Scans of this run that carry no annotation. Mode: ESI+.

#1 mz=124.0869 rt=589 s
115.964	1
124.087	100

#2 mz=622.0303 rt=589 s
159.979	8
204.972	7
210.913	6
229.030	7
266.099	8
281.276	8
287.946	6
340.286	9
352.954	6
353.928	8
402.942	7
457.784	6
477.993	17
507.355	7
540.002	14
568.315	8
601.185	6
622.033	100

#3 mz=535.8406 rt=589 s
217.802	19
228.803	21
273.791	21
274.805	29
282.279	69
316.793	36
318.791	89
361.792	24
363.789	49
379.783	30
408.796	20
453.798	27
469.818	17
471.756	17
471.798	100
489.816	45
494.822	21
512.823	29

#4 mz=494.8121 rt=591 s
107.968	21
162.053	26
196.993	18
217.805	31
246.813	35
274.803	100
280.816	16
282.855	15
303.887	16
318.797	42
324.025	19
330.011	18
336.804	19
451.782	20
453.790	17
455.938	21
471.805	19
471.822	17

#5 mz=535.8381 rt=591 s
172.867	29
273.796	31
282.276	30
283.287	26
318.767	27
319.797	31
363.791	73
381.802	27
408.792	48
426.796	67
447.818	24
453.785	85
471.799	79
472.119	25
487.808	27
489.805	100
494.806	32
512.827	32

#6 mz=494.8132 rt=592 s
150.066	24
165.928	27
190.082	23
201.865	29
227.010	25
273.003	23
277.921	25
303.888	27
318.791	55
363.811	25
408.786	37
426.809	25
453.786	43
455.788	24
471.792	51
488.812	27
489.804	100
494.806	36

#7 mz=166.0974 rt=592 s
107.040	35
124.082	28
166.094	100

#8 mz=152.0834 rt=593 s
110.071	35
124.088	47
152.082	100

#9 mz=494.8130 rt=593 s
224.893	25
245.802	19
246.809	23
274.782	23
281.806	24
290.802	28
316.796	60
318.792	100
367.799	21
379.773	32
388.965	20
411.045	22
453.792	23
464.122	24
466.769	20
468.850	23
489.809	98
492.306	20

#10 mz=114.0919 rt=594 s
113.067	19
114.092	100
114.417	7

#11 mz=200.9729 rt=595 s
138.964	14
141.936	27
156.985	19
159.950	14
174.991	17
177.961	27
182.963	86
183.953	15
200.970	100

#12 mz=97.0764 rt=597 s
78.998	6
88.931	10
97.077	100

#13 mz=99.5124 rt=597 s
75.999	17
77.999	22
79.002	33
82.996	23
84.995	18
87.003	45
88.002	58
89.002	15
91.005	30
92.949	17
92.966	18
94.004	15
97.010	100
97.950	16
98.006	18

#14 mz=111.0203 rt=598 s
77.998	9
78.997	7
83.995	2
87.005	16
88.006	16
89.002	6
90.007	5
91.008	12
92.006	11
97.010	11
98.009	7
98.961	4
99.012	21
100.013	37
100.955	5
101.009	5
109.018	12
111.020	100

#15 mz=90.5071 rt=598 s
77.998	29
78.999	61
79.998	9
82.997	27
83.994	21
84.948	10
86.942	11
87.006	58
88.004	100
89.003	79

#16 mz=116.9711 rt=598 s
106.936	33
108.963	32
110.023	34
114.953	16
116.972	100

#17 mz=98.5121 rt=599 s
74.938	19
77.998	44
78.999	22
81.937	11
82.994	11
83.995	9
86.005	15
87.004	74
88.005	100
89.003	24
90.006	9
92.950	7
96.009	29
97.009	50

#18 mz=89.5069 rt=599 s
77.998	45
78.998	7
81.938	4
82.997	7
87.004	100
88.004	10

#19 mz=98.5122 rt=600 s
77.997	100
79.002	45
81.938	40
87.004	39
88.997	49
89.014	36
90.007	33

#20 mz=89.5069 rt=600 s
78.000	26
82.995	5
87.004	100
88.006	11

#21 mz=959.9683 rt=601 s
115.958	6
217.083	7
289.925	10
346.925	7
371.814	6
382.960	6
568.755	8
581.936	7
667.553	6
789.941	6
807.127	7
840.870	8
886.722	12
898.644	6
917.831	6
957.953	7
958.063	8
959.965	100

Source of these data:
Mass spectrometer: maXis
Preparation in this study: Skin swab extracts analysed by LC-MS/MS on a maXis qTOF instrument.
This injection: run type: pooled QC
Project: skin swabs
